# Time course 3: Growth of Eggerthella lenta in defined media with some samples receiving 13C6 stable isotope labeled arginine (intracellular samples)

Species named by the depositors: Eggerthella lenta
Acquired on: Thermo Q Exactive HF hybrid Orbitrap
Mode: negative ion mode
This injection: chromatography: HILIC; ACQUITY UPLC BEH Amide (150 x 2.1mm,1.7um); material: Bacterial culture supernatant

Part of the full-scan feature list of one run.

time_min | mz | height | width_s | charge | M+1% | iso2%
8.88 | 110.025 | 1.4e4 | 6 | - | - | -
8.88 | 231.024 | 1.4e4 | 6 | - | - | -
8.88 | 230.941 | 1.3e4 | 17 | - | - | -
8.88 | 213.013 | 1.3e4 | 6 | - | - | -
8.89 | 233.936 | 5.9e4 | 25 | - | - | -
8.89 | 171.932 | 3.3e4 | 20 | - | - | -
8.89 | 469.144 | 2.3e4 | 10 | - | - | -
8.89 | 322.019 | 1.6e4 | 18 | - | - | -
8.90 | 429.125 | 1.8e4 | 12 | - | - | -
8.90 | 100.916 | 1.6e4 | 9 | - | - | -
8.92 | 222.044 | 7.8e4 | 6 | - | - | -
8.92 | 449.109 | 6.9e4 | 12 | 1 | 17 | 26
8.92 | 167.997 | 5.9e4 | 5 | - | - | -
8.92 | 257.011 | 5.2e4 | 14 | - | - | -
8.92 | 234.044 | 2.3e4 | 17 | - | - | -
8.92 | 397.140 | 2.0e4 | 6 | - | - | -
8.92 | 147.927 | 2.0e4 | 18 | - | - | -
8.92 | 175.925 | 1.6e4 | 13 | - | - | -
8.92 | 178.051 | 1.5e4 | 19 | - | - | -
8.93 | 104.035 | 2.4e5 | 17 | - | - | -
8.93 | 210.065 | 1.8e5 | 21 | - | - | -
8.93 | 259.066 | 1.3e5 | 16 | - | - | -
8.93 | 294.048 | 8.8e4 | 21 | - | - | -
8.93 | 212.063 | 6.4e4 | 15 | - | - | -
8.93 | 188.942 | 6.1e4 | 24 | - | - | -
8.93 | 314.007 | 3.9e4 | 13 | - | - | -
8.93 | 258.050 | 2.1e4 | 20 | - | - | -
8.93 | 142.944 | 1.6e4 | 21 | - | - | -
8.93 | 332.108 | 1.4e4 | 9 | - | - | -
8.94 | 96.970 | 1.8e5 | 11 | - | - | -
8.94 | 439.081 | 3.6e4 | 9 | - | - | -
8.94 | 185.947 | 3.5e4 | 15 | - | - | -
8.94 | 189.940 | 2.4e4 | 13 | - | - | -
8.94 | 115.899 | 2.1e4 | 12 | - | - | -
8.94 | 229.953 | 1.8e4 | 13 | - | - | -
8.94 | 135.059 | 1.7e4 | 18 | - | - | -
8.94 | 375.038 | 1.6e4 | 12 | - | - | -
8.94 | 116.953 | 1.6e4 | 8 | - | - | -
8.94 | 188.888 | 1.6e4 | 20 | - | - | -
8.94 | 116.906 | 1.5e4 | 13 | - | - | -
